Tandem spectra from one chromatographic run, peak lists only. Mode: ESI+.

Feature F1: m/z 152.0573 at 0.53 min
m/z 89.0606: 100 | m/z 90.0692: 22 | m/z 107.9584: 10 | m/z 117.0563: 13 | m/z 135.0282: 14 | m/z 136.0361: 8 | m/z 147.0279: 13 | m/z 152.0537: 78

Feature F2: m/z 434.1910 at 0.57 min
m/z 127.0849: 5 | m/z 129.0518: 5 | m/z 141.0959: 4 | m/z 159.0596: 9 | m/z 169.0984: 10 | m/z 173.0740: 5 | m/z 183.1128: 6 | m/z 192.0499: 6 | m/z 203.0784: 6 | m/z 219.0930: 5 |
m/z 252.0806: 7 | m/z 274.1244: 5 | m/z 289.1660: 6 | m/z 306.1403: 5 | m/z 323.1630: 6 | m/z 417.1885: 10 | m/z 432.1633: 6 | m/z 434.1876: 100

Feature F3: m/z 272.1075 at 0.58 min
m/z 112.0884: 9 | m/z 126.0656: 13 | m/z 127.0381: 11 | m/z 133.0717: 8 | m/z 134.0974: 8 | m/z 139.0374: 9 | m/z 164.0762: 8 | m/z 173.0892: 8 | m/z 191.1127: 13 | m/z 209.1321: 13 |
m/z 225.1322: 8 | m/z 239.1381: 8 | m/z 241.0719: 9 | m/z 253.2614: 9 | m/z 255.0935: 17 | m/z 270.1541: 15 | m/z 270.1953: 9 | m/z 272.1096: 100

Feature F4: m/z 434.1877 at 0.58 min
m/z 127.0852: 8 | m/z 146.0607: 7 | m/z 155.0518: 7 | m/z 159.0273: 11 | m/z 169.0961: 23 | m/z 170.1090: 8 | m/z 174.0257: 7 | m/z 201.0671: 14 | m/z 228.1454: 6 | m/z 235.0567: 7 |
m/z 242.0324: 7 | m/z 243.1339: 6 | m/z 246.1351: 11 | m/z 266.0989: 6 | m/z 275.1066: 7 | m/z 325.1281: 6 | m/z 392.1793: 7 | m/z 434.1883: 100

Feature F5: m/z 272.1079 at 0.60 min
m/z 84.0824: 16 | m/z 109.0310: 10 | m/z 129.1009: 14 | m/z 130.0506: 10 | m/z 137.0713: 10 | m/z 143.0474: 12 | m/z 156.0783: 16 | m/z 183.0781: 10 | m/z 201.1578: 13 | m/z 207.0221: 12 |
m/z 226.1064: 17 | m/z 227.1434: 11 | m/z 232.1391: 14 | m/z 235.0969: 19 | m/z 244.1001: 10 | m/z 256.0749: 18 | m/z 258.1722: 11 | m/z 272.1100: 100

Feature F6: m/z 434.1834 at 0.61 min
m/z 130.1089: 5 | m/z 137.0485: 8 | m/z 158.9770: 4 | m/z 169.1004: 14 | m/z 171.9630: 4 | m/z 173.0829: 5 | m/z 176.0713: 6 | m/z 186.0781: 5 | m/z 190.0909: 5 | m/z 199.0230: 4 |
m/z 201.0704: 16 | m/z 225.0826: 4 | m/z 225.1646: 4 | m/z 306.1153: 7 | m/z 333.9886: 5 | m/z 392.1762: 8 | m/z 416.1778: 5 | m/z 434.1890: 100

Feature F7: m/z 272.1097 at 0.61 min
m/z 110.0679: 9 | m/z 112.0891: 9 | m/z 119.0483: 7 | m/z 130.0879: 14 | m/z 138.9985: 7 | m/z 175.1111: 7 | m/z 179.1185: 8 | m/z 194.0526: 7 | m/z 207.0137: 6 | m/z 210.0849: 7 |
m/z 215.0867: 6 | m/z 222.9914: 8 | m/z 228.1491: 7 | m/z 229.0824: 6 | m/z 253.0717: 7 | m/z 253.1299: 8 | m/z 255.0780: 7 | m/z 272.1094: 100

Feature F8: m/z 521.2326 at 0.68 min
m/z 163.0815: 7 | m/z 167.0861: 9 | m/z 191.0639: 7 | m/z 197.0767: 10 | m/z 210.8924: 7 | m/z 216.0410: 7 | m/z 226.8166: 7 | m/z 228.1130: 7 | m/z 230.0720: 7 | m/z 231.1340: 7 |
m/z 248.0440: 6 | m/z 272.1103: 100 | m/z 273.1081: 24 | m/z 274.1055: 8 | m/z 287.0934: 13 | m/z 384.0261: 8 | m/z 445.2100: 7 | m/z 449.1573: 6

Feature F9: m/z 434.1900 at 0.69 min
m/z 144.1148: 2 | m/z 155.1204: 2 | m/z 166.0843: 2 | m/z 169.0948: 9 | m/z 201.0736: 4 | m/z 223.1617: 2 | m/z 238.1278: 3 | m/z 257.1939: 3 | m/z 272.1155: 5 | m/z 276.0861: 2 |
m/z 281.1458: 2 | m/z 289.1740: 2 | m/z 306.1272: 2 | m/z 323.1609: 2 | m/z 392.1713: 4 | m/z 432.1888: 2 | m/z 432.2494: 4 | m/z 434.1892: 100

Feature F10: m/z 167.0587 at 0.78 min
m/z 103.0521: 3 | m/z 120.0811: 100 | m/z 121.0845: 16 | m/z 149.0595: 2 | m/z 167.0563: 13

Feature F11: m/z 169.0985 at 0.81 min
m/z 111.0359: 11 | m/z 118.9607: 6 | m/z 121.0701: 8 | m/z 121.0868: 12 | m/z 127.0240: 9 | m/z 132.0225: 10 | m/z 133.0750: 23 | m/z 139.0870: 21 | m/z 142.9469: 9 | m/z 151.0901: 23 |
m/z 152.0917: 9 | m/z 169.0971: 100

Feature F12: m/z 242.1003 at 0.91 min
m/z 84.0799: 9 | m/z 100.0762: 7 | m/z 103.0416: 7 | m/z 123.0460: 10 | m/z 135.0309: 6 | m/z 145.0528: 11 | m/z 149.0113: 12 | m/z 150.0506: 9 | m/z 154.0574: 9 | m/z 167.0448: 9 |
m/z 168.9193: 7 | m/z 196.8822: 7 | m/z 199.0563: 8 | m/z 204.0630: 10 | m/z 223.0943: 8 | m/z 223.1463: 8 | m/z 224.0843: 11 | m/z 242.1026: 100

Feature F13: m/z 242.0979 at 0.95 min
m/z 97.0598: 9 | m/z 100.1116: 10 | m/z 123.0730: 10 | m/z 125.0659: 12 | m/z 132.0962: 8 | m/z 151.1238: 8 | m/z 153.0547: 10 | m/z 161.1060: 8 | m/z 167.0264: 9 | m/z 168.9278: 8 |
m/z 182.1319: 15 | m/z 196.1273: 9 | m/z 206.9694: 9 | m/z 215.1393: 9 | m/z 223.0619: 15 | m/z 225.0388: 13 | m/z 227.1320: 9 | m/z 242.0977: 100

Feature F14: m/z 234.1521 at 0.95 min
m/z 84.0412: 11 | m/z 86.0932: 19 | m/z 123.0528: 9 | m/z 132.1037: 81 | m/z 133.1057: 30 | m/z 136.0746: 11 | m/z 160.0756: 11 | m/z 168.1402: 8 | m/z 187.0149: 7 | m/z 187.1424: 100 |
m/z 192.9806: 19 | m/z 199.8724: 8 | m/z 205.1576: 8 | m/z 210.9685: 10 | m/z 211.1157: 20 | m/z 215.0874: 9 | m/z 215.1362: 53 | m/z 234.1503: 34

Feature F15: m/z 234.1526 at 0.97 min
m/z 84.0819: 7 | m/z 86.0963: 25 | m/z 100.9652: 8 | m/z 118.0581: 8 | m/z 119.0019: 8 | m/z 132.1018: 100 | m/z 142.1275: 8 | m/z 150.0541: 8 | m/z 155.9768: 12 | m/z 169.1211: 8 |
m/z 169.1385: 9 | m/z 170.1369: 8 | m/z 176.1179: 9 | m/z 187.1197: 11 | m/z 187.1441: 67 | m/z 195.0518: 8 | m/z 201.0943: 8 | m/z 234.1528: 15

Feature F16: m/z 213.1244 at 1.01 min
m/z 89.0587: 12 | m/z 117.0724: 3 | m/z 122.0947: 3 | m/z 133.0831: 9 | m/z 139.0785: 4 | m/z 144.9236: 3 | m/z 149.1037: 3 | m/z 174.1091: 3 | m/z 177.1090: 8 | m/z 184.0384: 4 |
m/z 185.1031: 9 | m/z 186.1248: 3 | m/z 189.1408: 5 | m/z 195.0713: 4 | m/z 195.1218: 100 | m/z 196.1021: 4 | m/z 196.1244: 16 | m/z 213.1207: 10

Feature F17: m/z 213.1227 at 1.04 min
m/z 84.0801: 4 | m/z 84.9605: 6 | m/z 89.0580: 18 | m/z 95.0507: 4 | m/z 107.0704: 9 | m/z 125.9866: 4 | m/z 133.0835: 18 | m/z 146.0789: 5 | m/z 153.0972: 4 | m/z 158.0849: 3 |
m/z 167.1299: 5 | m/z 177.1068: 9 | m/z 185.1048: 6 | m/z 190.1231: 4 | m/z 195.1223: 100 | m/z 196.1207: 4 | m/z 197.1287: 5 | m/z 213.1258: 14

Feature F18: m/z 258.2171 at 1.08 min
m/z 85.0981: 10 | m/z 86.0967: 12 | m/z 97.0262: 9 | m/z 112.1106: 11 | m/z 132.1033: 24 | m/z 142.1216: 11 | m/z 153.9548: 9 | m/z 171.1044: 10 | m/z 175.0855: 9 | m/z 184.9913: 13 |
m/z 202.9955: 17 | m/z 212.0825: 13 | m/z 214.0986: 9 | m/z 221.0655: 13 | m/z 231.0376: 9 | m/z 242.1384: 12 | m/z 245.0485: 9 | m/z 258.2151: 100

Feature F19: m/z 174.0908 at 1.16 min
m/z 84.0809: 8 | m/z 86.0967: 11 | m/z 96.0651: 16 | m/z 109.0983: 7 | m/z 127.0720: 12 | m/z 128.0338: 9 | m/z 129.0594: 10 | m/z 129.1017: 7 | m/z 130.0956: 8 | m/z 137.0415: 9 |
m/z 143.9920: 8 | m/z 144.0429: 8 | m/z 150.0088: 7 | m/z 154.9066: 6 | m/z 155.9652: 9 | m/z 156.0761: 12 | m/z 162.0315: 11 | m/z 174.0893: 100

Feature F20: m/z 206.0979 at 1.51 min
m/z 84.0470: 5 | m/z 97.0242: 3 | m/z 117.0574: 15 | m/z 118.0662: 17 | m/z 132.0748: 5 | m/z 143.0732: 4 | m/z 144.0808: 11 | m/z 145.0872: 3 | m/z 146.0561: 23 | m/z 147.0629: 3 |
m/z 153.0902: 3 | m/z 159.0936: 11 | m/z 170.0559: 3 | m/z 183.9715: 4 | m/z 188.0693: 100 | m/z 189.0732: 14 | m/z 193.0643: 6 | m/z 200.1178: 5

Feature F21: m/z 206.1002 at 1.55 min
m/z 115.0473: 2 | m/z 117.0682: 4 | m/z 118.0491: 3 | m/z 118.0662: 10 | m/z 132.0891: 5 | m/z 143.0694: 2 | m/z 144.0818: 13 | m/z 146.0596: 46 | m/z 147.0581: 3 | m/z 151.0109: 3 |
m/z 159.0942: 11 | m/z 160.0744: 5 | m/z 170.0588: 8 | m/z 188.0708: 100 | m/z 189.0492: 3 | m/z 189.0713: 9 | m/z 206.1011: 2

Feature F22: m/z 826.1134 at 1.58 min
m/z 146.0594: 10 | m/z 188.0683: 31 | m/z 205.1001: 27 | m/z 245.9364: 12 | m/z 287.9566: 7 | m/z 325.0022: 7 | m/z 360.1366: 6 | m/z 415.4364: 9 | m/z 415.9202: 7 | m/z 424.4800: 7 |
m/z 429.4637: 9 | m/z 433.0326: 11 | m/z 466.4680: 7 | m/z 539.9925: 7 | m/z 584.8446: 7 | m/z 622.0283: 100 | m/z 623.0284: 10 | m/z 752.0314: 8

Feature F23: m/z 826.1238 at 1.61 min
m/z 132.0779: 6 | m/z 184.9556: 7 | m/z 188.0697: 30 | m/z 205.0961: 43 | m/z 227.9251: 8 | m/z 243.9326: 8 | m/z 447.3941: 6 | m/z 475.9589: 6 | m/z 481.2025: 7 | m/z 496.0056: 6 |
m/z 496.0910: 6 | m/z 523.5717: 7 | m/z 622.0235: 100 | m/z 623.0301: 19 | m/z 624.0287: 11 | m/z 635.8810: 7 | m/z 652.5762: 6 | m/z 778.4180: 10

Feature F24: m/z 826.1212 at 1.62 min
m/z 146.0605: 8 | m/z 185.9500: 9 | m/z 188.0769: 17 | m/z 205.0966: 16 | m/z 206.0993: 11 | m/z 277.0808: 5 | m/z 287.9464: 7 | m/z 290.9309: 7 | m/z 309.9456: 7 | m/z 323.0092: 5 |
m/z 333.0727: 5 | m/z 540.0160: 6 | m/z 550.2325: 5 | m/z 569.7108: 5 | m/z 576.0947: 7 | m/z 620.2319: 6 | m/z 622.0291: 100 | m/z 623.0534: 11

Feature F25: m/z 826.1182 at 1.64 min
m/z 118.0631: 9 | m/z 188.0707: 40 | m/z 191.9655: 9 | m/z 205.0661: 7 | m/z 205.0953: 53 | m/z 232.9169: 14 | m/z 246.9190: 8 | m/z 249.0673: 7 | m/z 332.9540: 7 | m/z 413.9636: 10 |
m/z 477.9998: 8 | m/z 537.4525: 14 | m/z 539.9880: 15 | m/z 622.0323: 100 | m/z 623.0294: 23 | m/z 644.3458: 8 | m/z 682.0127: 10 | m/z 791.2779: 11

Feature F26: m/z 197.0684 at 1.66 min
m/z 82.0701: 8 | m/z 111.0498: 6 | m/z 112.0434: 5 | m/z 123.0451: 7 | m/z 126.9744: 8 | m/z 133.0683: 9 | m/z 137.0590: 6 | m/z 140.0459: 75 | m/z 144.9606: 9 | m/z 152.0844: 5 |
m/z 154.0815: 6 | m/z 154.9007: 5 | m/z 157.9713: 5 | m/z 166.0867: 8 | m/z 175.1036: 6 | m/z 179.0822: 7 | m/z 180.8093: 7 | m/z 197.0668: 100

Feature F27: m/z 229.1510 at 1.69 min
m/z 86.0975: 100 | m/z 116.0708: 48 | m/z 132.0976: 6 | m/z 135.0433: 10 | m/z 145.9276: 12 | m/z 154.9724: 6 | m/z 159.0742: 11 | m/z 163.0785: 6 | m/z 163.9314: 11 | m/z 168.8884: 6 |
m/z 174.0064: 9 | m/z 181.9509: 14 | m/z 182.0828: 8 | m/z 190.9605: 8 | m/z 210.0738: 6 | m/z 210.1217: 7 | m/z 210.1416: 7 | m/z 229.1530: 20

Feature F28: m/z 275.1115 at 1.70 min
m/z 87.1001: 3 | m/z 118.0872: 9 | m/z 129.1012: 20 | m/z 132.0789: 4 | m/z 142.0760: 4 | m/z 157.0930: 13 | m/z 158.0975: 4 | m/z 187.0903: 4 | m/z 190.0535: 4 | m/z 191.0829: 5 |
m/z 204.0730: 3 | m/z 213.1355: 4 | m/z 224.1140: 4 | m/z 231.1138: 4 | m/z 232.1221: 5 | m/z 250.9617: 4 | m/z 259.1215: 10 | m/z 275.1097: 100

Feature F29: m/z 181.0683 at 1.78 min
m/z 113.9659: 5 | m/z 124.0511: 25 | m/z 129.1083: 6 | m/z 135.0238: 4 | m/z 141.9640: 5 | m/z 142.0727: 5 | m/z 159.9651: 8 | m/z 165.0511: 3 | m/z 181.0716: 100

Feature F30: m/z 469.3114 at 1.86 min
m/z 86.0946: 18 | m/z 116.0699: 18 | m/z 125.0270: 10 | m/z 168.0791: 10 | m/z 183.0685: 10 | m/z 186.0813: 9 | m/z 229.1506: 22 | m/z 231.1685: 100 | m/z 232.1709: 18 | m/z 249.1084: 9 |
m/z 276.1364: 9 | m/z 291.0718: 9 | m/z 303.1488: 10 | m/z 367.0944: 10 | m/z 421.8931: 13 | m/z 437.2111: 10 | m/z 467.2038: 17 | m/z 467.2505: 10

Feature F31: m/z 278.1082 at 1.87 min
m/z 85.0624: 24 | m/z 131.0454: 19 | m/z 133.0761: 19 | m/z 152.0615: 23 | m/z 155.0774: 27 | m/z 174.0940: 18 | m/z 204.1254: 17 | m/z 217.9407: 17 | m/z 218.1379: 22 | m/z 223.1068: 18 |
m/z 234.1044: 35 | m/z 241.0828: 19 | m/z 247.1378: 19 | m/z 259.1184: 46 | m/z 260.1428: 21 | m/z 265.0997: 19 | m/z 271.1403: 26 | m/z 276.1165: 100

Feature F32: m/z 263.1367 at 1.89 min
m/z 118.0677: 2 | m/z 133.0880: 2 | m/z 145.0930: 3 | m/z 150.1309: 2 | m/z 164.0443: 2 | m/z 168.0869: 3 | m/z 171.9529: 2 | m/z 189.0780: 2 | m/z 197.0859: 2 | m/z 217.1396: 2 |
m/z 246.0904: 2 | m/z 246.1251: 2 | m/z 261.1298: 100 | m/z 263.1360: 38

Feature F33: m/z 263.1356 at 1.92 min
m/z 86.0981: 4 | m/z 145.0569: 2 | m/z 245.0994: 2 | m/z 261.0882: 2 | m/z 261.1306: 100 | m/z 263.1353: 38

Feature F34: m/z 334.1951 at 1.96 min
m/z 86.0957: 27 | m/z 130.0676: 16 | m/z 130.0856: 28 | m/z 158.0604: 22 | m/z 173.0902: 17 | m/z 175.0857: 29 | m/z 175.1070: 64 | m/z 187.1433: 16 | m/z 199.1832: 22 | m/z 201.0859: 31 |
m/z 203.1019: 48 | m/z 213.1580: 30 | m/z 219.1410: 16 | m/z 221.0943: 100 | m/z 233.1617: 15 | m/z 289.1547: 16 | m/z 298.1391: 13 | m/z 332.1578: 23

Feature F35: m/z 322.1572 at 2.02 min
m/z 116.0721: 6 | m/z 120.0823: 16 | m/z 130.0712: 4 | m/z 131.0802: 5 | m/z 154.0502: 4 | m/z 166.0831: 5 | m/z 171.1215: 4 | m/z 209.0677: 4 | m/z 219.1458: 7 | m/z 227.0327: 4 |
m/z 241.1285: 5 | m/z 268.8584: 5 | m/z 294.1838: 4 | m/z 302.1533: 5 | m/z 303.1396: 100 | m/z 304.1476: 18 | m/z 305.1202: 7 | m/z 322.1560: 23

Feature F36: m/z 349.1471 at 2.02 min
m/z 116.0642: 8 | m/z 135.0703: 13 | m/z 153.0603: 9 | m/z 184.0753: 10 | m/z 209.0891: 8 | m/z 213.1122: 9 | m/z 227.1925: 9 | m/z 231.1122: 10 | m/z 237.1417: 12 | m/z 238.1146: 9 |
m/z 263.0497: 9 | m/z 268.0886: 10 | m/z 275.1098: 12 | m/z 276.0468: 9 | m/z 293.2938: 10 | m/z 330.6727: 9 | m/z 347.1852: 9 | m/z 349.1456: 100

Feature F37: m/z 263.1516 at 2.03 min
m/z 86.0977: 11 | m/z 87.0460: 100 | m/z 130.0466: 15 | m/z 132.0794: 14 | m/z 145.0465: 12 | m/z 147.1088: 9 | m/z 148.1208: 8 | m/z 156.0749: 9 | m/z 158.0923: 9 | m/z 160.1213: 9 |
m/z 172.0445: 9 | m/z 175.0850: 8 | m/z 191.1192: 21 | m/z 200.9140: 10 | m/z 202.0067: 8 | m/z 222.0300: 16 | m/z 232.9994: 12 | m/z 259.0544: 11

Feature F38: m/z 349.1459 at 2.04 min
m/z 85.0871: 8 | m/z 110.0731: 7 | m/z 114.0600: 9 | m/z 141.0720: 7 | m/z 155.0658: 8 | m/z 182.0781: 7 | m/z 194.9967: 9 | m/z 212.1699: 8 | m/z 215.0233: 7 | m/z 229.0945: 7 |
m/z 268.0908: 7 | m/z 278.0750: 8 | m/z 302.1854: 8 | m/z 307.9968: 8 | m/z 332.1574: 8 | m/z 340.0877: 7 | m/z 347.0988: 8 | m/z 349.1466: 100

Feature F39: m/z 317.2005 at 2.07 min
m/z 87.0449: 100 | m/z 88.0436: 6 | m/z 114.0667: 4 | m/z 131.0702: 14 | m/z 140.0338: 4 | m/z 172.1322: 5 | m/z 175.0954: 65 | m/z 176.0982: 8 | m/z 201.1157: 12 | m/z 255.1141: 4 |
m/z 260.1436: 4 | m/z 263.1473: 32 | m/z 265.9146: 4 | m/z 281.1621: 20 | m/z 297.1522: 6 | m/z 315.1617: 5 | m/z 315.6747: 5 | m/z 317.2041: 5

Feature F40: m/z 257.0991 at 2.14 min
m/z 86.0920: 5 | m/z 89.0587: 7 | m/z 122.0594: 4 | m/z 151.0883: 4 | m/z 154.1228: 4 | m/z 155.1195: 4 | m/z 166.0564: 3 | m/z 179.0892: 4 | m/z 184.0742: 4 | m/z 189.1262: 5 |
m/z 192.1004: 4 | m/z 203.1112: 4 | m/z 223.1051: 4 | m/z 236.8644: 4 | m/z 238.1122: 3 | m/z 239.1454: 7 | m/z 247.1454: 4 | m/z 257.0999: 100

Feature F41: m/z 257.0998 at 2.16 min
m/z 89.0593: 3 | m/z 116.0703: 2 | m/z 122.0567: 3 | m/z 143.0486: 1 | m/z 143.0849: 1 | m/z 150.0521: 2 | m/z 152.0984: 2 | m/z 168.0659: 2 | m/z 187.1068: 2 | m/z 196.0951: 2 |
m/z 212.0421: 2 | m/z 212.0708: 1 | m/z 212.0912: 2 | m/z 220.1077: 3 | m/z 229.1798: 2 | m/z 241.1415: 2 | m/z 242.0773: 2 | m/z 257.0982: 100

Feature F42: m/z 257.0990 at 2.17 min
m/z 84.0814: 3 | m/z 86.0982: 3 | m/z 130.0625: 3 | m/z 136.0662: 3 | m/z 148.1179: 3 | m/z 157.1124: 3 | m/z 177.1119: 3 | m/z 205.0385: 3 | m/z 212.0394: 3 | m/z 217.0613: 3 |
m/z 224.1182: 3 | m/z 225.1240: 3 | m/z 239.0405: 3 | m/z 239.1480: 4 | m/z 244.0629: 3 | m/z 250.1276: 3 | m/z 251.0295: 6 | m/z 257.0986: 100

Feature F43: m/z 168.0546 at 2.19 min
m/z 84.9606: 20 | m/z 116.9671: 6 | m/z 121.0747: 14 | m/z 123.0921: 10 | m/z 126.0427: 12 | m/z 132.9600: 5 | m/z 139.0518: 32 | m/z 140.0506: 8 | m/z 143.9679: 5 | m/z 143.9982: 6 |
m/z 146.0411: 6 | m/z 147.0295: 5 | m/z 148.0569: 15 | m/z 151.0264: 6 | m/z 155.0470: 14 | m/z 160.0577: 6 | m/z 160.9847: 5 | m/z 168.0534: 100

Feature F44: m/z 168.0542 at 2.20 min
m/z 84.9580: 4 | m/z 89.8620: 8 | m/z 103.0362: 5 | m/z 108.0885: 4 | m/z 113.0374: 5 | m/z 121.0768: 7 | m/z 123.0900: 9 | m/z 124.0978: 4 | m/z 125.9832: 7 | m/z 126.0424: 6 |
m/z 135.0487: 6 | m/z 139.0507: 33 | m/z 139.9812: 5 | m/z 141.0538: 6 | m/z 146.0418: 9 | m/z 148.0579: 30 | m/z 148.1090: 4 | m/z 168.0534: 100

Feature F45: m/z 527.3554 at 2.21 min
m/z 86.0979: 11 | m/z 129.1017: 6 | m/z 185.1634: 6 | m/z 192.1202: 6 | m/z 209.0917: 5 | m/z 228.0506: 6 | m/z 231.0811: 7 | m/z 238.1040: 6 | m/z 245.1876: 100 | m/z 246.1851: 13 |
m/z 283.1693: 6 | m/z 308.0873: 7 | m/z 352.1211: 6 | m/z 371.1274: 6 | m/z 398.0782: 6 | m/z 410.0697: 7 | m/z 483.1599: 6 | m/z 525.1956: 11

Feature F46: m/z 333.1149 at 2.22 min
m/z 116.0732: 4 | m/z 127.0377: 2 | m/z 142.0913: 3 | m/z 159.0380: 3 | m/z 170.0980: 2 | m/z 192.0872: 3 | m/z 195.0505: 4 | m/z 207.0574: 3 | m/z 221.0723: 5 | m/z 225.0538: 4 |
m/z 251.0812: 4 | m/z 275.1087: 17 | m/z 276.1155: 3 | m/z 277.0810: 4 | m/z 316.1036: 3 | m/z 331.1357: 3 | m/z 331.2423: 2 | m/z 333.1151: 100

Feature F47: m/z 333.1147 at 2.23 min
m/z 84.0824: 1 | m/z 86.0949: 2 | m/z 120.0817: 1 | m/z 133.0701: 1 | m/z 134.0615: 2 | m/z 165.0549: 2 | m/z 207.0544: 1 | m/z 217.1343: 1 | m/z 251.0831: 3 | m/z 258.0082: 1 |
m/z 275.1072: 11 | m/z 276.1170: 2 | m/z 277.0913: 1 | m/z 286.1552: 1 | m/z 289.1452: 2 | m/z 315.1335: 2 | m/z 331.2238: 1 | m/z 333.1152: 100

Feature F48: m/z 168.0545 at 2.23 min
m/z 84.9591: 7 | m/z 123.0943: 4 | m/z 124.0970: 3 | m/z 126.0451: 9 | m/z 128.9485: 3 | m/z 132.0809: 4 | m/z 133.0143: 3 | m/z 135.0484: 4 | m/z 139.0519: 14 | m/z 145.0189: 3 |
m/z 148.0145: 3 | m/z 148.0577: 20 | m/z 151.0942: 4 | m/z 163.0287: 6 | m/z 168.0540: 100

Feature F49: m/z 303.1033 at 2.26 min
m/z 86.0977: 21 | m/z 120.0842: 18 | m/z 137.0703: 14 | m/z 146.0625: 14 | m/z 175.0840: 15 | m/z 178.1145: 12 | m/z 188.0743: 15 | m/z 189.1187: 14 | m/z 206.0829: 17 | m/z 217.0807: 15 |
m/z 227.1407: 14 | m/z 227.1794: 14 | m/z 239.0880: 18 | m/z 266.1258: 17 | m/z 276.1194: 18 | m/z 284.1438: 16 | m/z 301.1454: 28 | m/z 303.1037: 100

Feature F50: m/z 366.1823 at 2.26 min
m/z 102.0535: 5 | m/z 120.0807: 16 | m/z 152.1042: 5 | m/z 166.0739: 5 | m/z 175.0753: 5 | m/z 178.1325: 7 | m/z 191.0758: 6 | m/z 219.1487: 13 | m/z 233.0722: 6 | m/z 240.1480: 5 |
m/z 246.1127: 7 | m/z 247.1444: 6 | m/z 315.1328: 7 | m/z 347.1679: 100 | m/z 348.1695: 13 | m/z 349.1591: 6 | m/z 350.1410: 5 | m/z 366.1823: 37

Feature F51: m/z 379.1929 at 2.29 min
m/z 81.0361: 13 | m/z 118.0836: 11 | m/z 136.0756: 17 | m/z 150.0566: 12 | m/z 159.0902: 24 | m/z 167.1287: 12 | m/z 169.1340: 28 | m/z 170.0800: 12 | m/z 171.1496: 18 | m/z 210.0946: 12 |
m/z 266.2098: 12 | m/z 283.0593: 15 | m/z 317.1350: 13 | m/z 358.1657: 14 | m/z 360.1747: 17 | m/z 361.1394: 28 | m/z 377.1381: 29 | m/z 379.1965: 100

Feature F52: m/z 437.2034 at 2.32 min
m/z 89.0608: 9 | m/z 116.0684: 10 | m/z 195.0756: 80 | m/z 221.1150: 10 | m/z 223.0725: 100 | m/z 234.1268: 9 | m/z 284.1346: 12 | m/z 288.1421: 13 | m/z 294.1029: 9 | m/z 322.1412: 41 |
m/z 322.1937: 14 | m/z 323.1450: 15 | m/z 345.6547: 12 | m/z 350.6766: 15 | m/z 389.1009: 14 | m/z 435.1672: 12 | m/z 435.2198: 10 | m/z 437.2018: 23

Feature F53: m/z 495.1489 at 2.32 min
m/z 103.0432: 8 | m/z 136.0751: 10 | m/z 156.0859: 6 | m/z 158.0931: 8 | m/z 163.0401: 7 | m/z 195.1766: 7 | m/z 291.0582: 8 | m/z 294.1028: 11 | m/z 306.1153: 7 | m/z 349.1123: 9 |
m/z 353.2224: 8 | m/z 427.6845: 7 | m/z 435.0334: 9 | m/z 474.2288: 7 | m/z 477.2473: 8 | m/z 492.2648: 8 | m/z 493.2239: 8 | m/z 495.1478: 100

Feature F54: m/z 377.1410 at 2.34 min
m/z 86.1043: 6 | m/z 116.0721: 9 | m/z 120.0839: 6 | m/z 136.0729: 8 | m/z 184.0759: 6 | m/z 199.1441: 7 | m/z 204.0737: 11 | m/z 219.1196: 6 | m/z 229.1042: 8 | m/z 244.1086: 7 |
m/z 247.1083: 7 | m/z 275.1092: 9 | m/z 319.1296: 7 | m/z 323.1776: 6 | m/z 335.1109: 6 | m/z 335.1442: 7 | m/z 375.1476: 7 | m/z 377.1400: 100

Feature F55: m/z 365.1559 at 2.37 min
m/z 305.1563: 11 | m/z 306.1609: 2 | m/z 363.1616: 100 | m/z 365.1576: 62

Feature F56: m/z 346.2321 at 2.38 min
m/z 89.0601: 50 | m/z 90.0637: 3 | m/z 133.0857: 49 | m/z 134.0886: 5 | m/z 177.1116: 18 | m/z 178.1157: 4 | m/z 183.0774: 3 | m/z 221.1378: 4 | m/z 239.1485: 3 | m/z 283.1739: 5 |
m/z 327.2007: 100 | m/z 328.2038: 27 | m/z 329.2050: 5 | m/z 344.2270: 7

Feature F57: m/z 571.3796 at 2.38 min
m/z 86.0976: 16 | m/z 87.1004: 3 | m/z 132.1011: 4 | m/z 177.1076: 4 | m/z 187.1112: 3 | m/z 199.1792: 4 | m/z 228.1378: 3 | m/z 245.1859: 100 | m/z 246.1919: 12 | m/z 285.1560: 3 |
m/z 327.2009: 29 | m/z 328.2047: 4 | m/z 399.7242: 2 | m/z 454.1691: 2 | m/z 568.2112: 2 | m/z 568.2936: 2 | m/z 569.2559: 2 | m/z 571.3763: 8

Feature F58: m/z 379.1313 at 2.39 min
m/z 86.0646: 3 | m/z 107.0514: 3 | m/z 120.0786: 3 | m/z 145.0150: 4 | m/z 183.0764: 5 | m/z 207.0579: 12 | m/z 247.0879: 4 | m/z 277.0953: 11 | m/z 312.0719: 3 | m/z 319.1371: 10 |
m/z 321.1278: 9 | m/z 361.1433: 4 | m/z 362.1823: 4 | m/z 370.1778: 3 | m/z 377.1407: 46 | m/z 377.1812: 8 | m/z 377.2158: 7 | m/z 379.1333: 100

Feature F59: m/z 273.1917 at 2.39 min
m/z 128.0735: 13 | m/z 130.0948: 10 | m/z 158.0912: 14 | m/z 159.0708: 11 | m/z 161.0610: 10 | m/z 173.0895: 9 | m/z 175.1193: 13 | m/z 178.0241: 9 | m/z 186.0232: 10 | m/z 195.1486: 12 |
m/z 204.0530: 9 | m/z 210.0632: 9 | m/z 211.0502: 9 | m/z 213.0807: 9 | m/z 214.1327: 13 | m/z 216.1476: 10 | m/z 240.1272: 12 | m/z 273.1942: 100

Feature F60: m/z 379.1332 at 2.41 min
m/z 86.0972: 4 | m/z 115.0857: 3 | m/z 163.0312: 3 | m/z 201.1308: 5 | m/z 225.9746: 4 | m/z 229.1386: 3 | m/z 235.1493: 5 | m/z 247.0840: 4 | m/z 251.0800: 4 | m/z 265.0939: 4 |
m/z 277.0927: 8 | m/z 287.1480: 4 | m/z 293.0718: 4 | m/z 319.1342: 15 | m/z 320.1425: 6 | m/z 331.1240: 5 | m/z 377.1419: 100 | m/z 379.1342: 63

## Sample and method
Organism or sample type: Homo sapiens
Acquired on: maXis impact HD
Study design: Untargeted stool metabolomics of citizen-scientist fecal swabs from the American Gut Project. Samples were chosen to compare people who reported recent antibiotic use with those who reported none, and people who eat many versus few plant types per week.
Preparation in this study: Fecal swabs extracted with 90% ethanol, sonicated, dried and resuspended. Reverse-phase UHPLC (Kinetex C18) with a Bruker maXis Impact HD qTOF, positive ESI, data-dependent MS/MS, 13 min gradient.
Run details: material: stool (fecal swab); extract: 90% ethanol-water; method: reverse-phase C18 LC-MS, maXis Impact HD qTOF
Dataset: American Gut Phase 1 - Metabolomics
